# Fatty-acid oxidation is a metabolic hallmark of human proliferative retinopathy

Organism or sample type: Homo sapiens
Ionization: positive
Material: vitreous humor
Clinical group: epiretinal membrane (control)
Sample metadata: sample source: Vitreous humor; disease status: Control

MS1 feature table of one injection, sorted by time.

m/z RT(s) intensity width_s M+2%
105.954 369 1.8e5 21 -
184.170 369 9.4e4 4 -
215.139 369 8.4e4 6 -
319.957 369 5.7e4 7 -
148.112 369 5.0e4 3 -
537.166 369 4.8e4 69 -
313.191 370 8.8e4 3 -
110.020 370 7.2e5 2 -
138.995 370 7.0e5 2 -
87.055 370 6.0e5 25 -
98.512 370 5.7e5 2 -
113.964 370 5.2e5 2 -
174.953 370 4.8e5 2 -
131.930 370 4.6e5 2 -
96.044 370 3.4e5 5 -
154.990 370 3.3e5 2 -
139.988 370 3.2e5 2 -
159.969 370 2.8e5 2 -
181.988 370 2.5e5 2 -
180.990 370 2.4e5 2 -
213.983 370 2.2e5 4 -
186.981 370 1.8e5 2 -
140.962 370 1.7e5 2 -
139.963 370 1.6e5 2 -
140.996 370 1.5e5 2 -
97.969 370 1.4e5 2 -
143.959 370 1.3e5 2 -
227.175 370 1.0e5 4 -
354.932 370 8.1e4 2 -
224.012 370 7.6e4 3 -
183.987 370 7.1e4 2 -
162.076 370 7.1e4 3 -
185.117 370 4.6e4 6 -
158.961 371 1.3e5 3 -
169.977 371 5.3e4 3 -
145.979 371 4.6e4 18 -
199.988 371 4.6e4 2 -
189.997 371 4.8e4 27 -
103.956 372 4.2e5 14 -
244.079 372 1.3e5 7 -
299.306 372 1.2e5 4 -
80.948 372 3.2e5 20 -
121.966 372 3.0e5 19 -
82.945 372 1.1e5 19 -
357.217 372 6.0e4 3 -
326.233 373 3.6e5 4 -
86.060 373 2.4e5 5 -
127.073 373 2.2e5 5 -
189.123 373 1.7e5 5 -
150.058 373 1.6e5 4 -
601.440 373 1.3e5 13 -
187.999 373 1.1e5 30 -
158.190 373 7.0e4 5 -
245.075 374 8.8e4 5 -
327.207 374 1.8e5 4 -
432.281 374 1.3e5 7 -
114.091 375 7.2e5 25 -
172.956 375 7.2e5 2 -
295.151 375 5.6e5 4 8
138.995 375 4.1e5 2 -
184.986 375 3.7e5 4 -
110.020 375 3.1e5 2 -
267.170 375 3.1e5 4 -
113.964 375 2.9e5 2 -
139.988 375 2.4e5 4 -
131.930 375 2.4e5 3 -
174.953 375 2.1e5 3 -
154.990 375 1.9e5 2 -
159.969 375 1.9e5 2 -
98.512 375 1.9e5 3 -
186.981 375 1.3e5 2 -
180.990 375 1.3e5 2 -
140.996 375 1.2e5 5 -
162.041 375 1.2e5 4 -
201.123 375 8.8e4 7 -
139.963 375 8.8e4 3 -
140.962 375 8.6e4 4 -
97.969 375 8.1e4 2 -
216.196 375 7.7e4 5 -
111.020 375 6.7e4 5 -
162.113 375 5.3e4 4 -
214.084 375 1.0e5 14 -
217.107 376 6.1e5 13 -
637.469 376 1.1e5 5 -
218.211 376 9.7e4 4 -
131.962 376 5.1e4 20 -
142.098 376 3.1e5 18 -
272.259 376 2.2e5 4 -
494.812 376 1.8e5 4 -
158.961 376 1.7e5 2 -
143.959 376 1.2e5 4 -
128.951 376 1.1e5 5 -
130.966 376 1.1e5 2 -
171.993 376 1.0e5 3 -
124.076 376 8.6e4 5 -
169.977 376 7.8e4 3 -
249.970 376 7.3e4 4 -
208.944 376 7.2e4 4 -
199.988 376 6.0e4 5 -
303.884 377 2.0e5 5 -
299.889 377 1.3e5 4 -
181.988 377 1.1e5 4 -
112.051 377 8.4e4 4 -
174.957 377 8.4e4 4 -
236.939 377 8.2e4 4 -
354.932 377 5.1e4 5 -
271.275 377 3.1e5 4 -
234.206 377 9.5e4 6 -
144.175 377 7.1e4 5 -
341.353 378 1.6e5 4 -
623.453 379 1.3e5 8 -
235.181 379 7.4e4 4 -
249.915 380 4.7e4 18 -
266.173 380 5.2e4 30 -
305.158 381 3.7e5 25 -
157.134 381 1.1e5 26 -
154.072 381 5.5e4 4 -
171.102 381 4.9e4 5 -
295.151 382 2.0e5 4 -
205.080 382 1.6e5 21 -
118.065 383 7.2e5 23 -
313.322 383 6.8e4 6 -
138.995 383 2.4e5 2 -
113.964 383 1.5e5 4 -
110.020 383 1.5e5 4 -
154.990 383 1.1e5 3 -
98.512 383 1.1e5 4 -
180.990 383 9.8e4 2 -
224.012 383 9.7e4 3 -
146.154 383 8.7e4 4 -
659.482 383 7.6e4 6 -
279.174 383 5.5e4 3 -
413.266 384 7.7e4 27 -
165.114 385 5.7e5 69 -
142.123 385 3.3e5 30 -
184.986 385 2.3e5 4 -
100.051 385 1.3e5 4 -
139.988 385 1.1e5 4 -
143.959 385 9.8e4 2 -
198.160 385 4.9e4 20 -
217.107 386 5.8e5 6 -
122.033 386 1.1e5 4 -
420.332 386 5.6e4 24 -
108.081 386 4.8e4 10 -
301.141 386 4.7e4 17 -
250.178 387 2.7e5 23 -
140.143 387 5.6e4 4 -
645.466 387 1.3e5 7 -
214.095 387 9.1e4 12 -
194.115 387 7.7e4 17 -
158.961 388 3.0e5 2 -
110.020 388 3.0e5 2 -
98.512 388 2.4e5 2 -
171.993 388 2.0e5 3 -
159.969 388 1.9e5 2 -
181.988 388 1.5e5 2 -
113.964 388 1.3e5 2 -
180.990 388 1.0e5 2 -
154.990 388 8.0e4 2 -
139.123 388 5.1e4 36 -
523.855 388 1.5e5 5 -
482.829 388 9.5e4 5 -
227.677 389 1.2e5 3 -
285.290 389 1.8e5 4 -
168.102 389 1.5e5 4 -
257.176 389 1.0e5 24 -
500.839 389 8.9e4 5 -
278.903 389 7.3e4 25 -
338.870 389 5.6e4 12 -
150.091 390 1.9e5 4 -
236.162 390 5.7e4 15 -
137.107 390 4.8e4 12 -
159.969 390 9.4e5 2 -
113.964 390 9.1e5 2 -
180.990 390 8.1e5 3 -
385.379 390 6.3e5 4 -
139.988 390 6.1e5 2 -
154.990 390 5.7e5 2 -
186.981 390 5.2e5 4 -
97.969 390 5.1e5 4 -
181.988 390 5.0e5 3 -
140.996 390 4.6e5 3 -
139.963 390 4.3e5 4 -
125.986 390 4.3e5 25 -
143.959 390 3.8e5 3 -
140.962 390 3.6e5 3 -
167.013 390 3.1e5 2 -
224.012 390 2.7e5 3 -
158.961 390 2.0e5 2 -
171.993 390 1.7e5 2 -
118.086 390 1.7e5 2 -
125.090 390 1.5e5 26 -
116.107 390 1.4e5 41 -
169.977 390 1.2e5 2 -
226.012 390 1.2e5 5 -
128.951 390 1.1e5 2 -
130.966 390 1.1e5 3 -
236.939 390 9.0e4 2 -
208.944 390 8.0e4 3 -
249.970 390 6.6e4 5 -
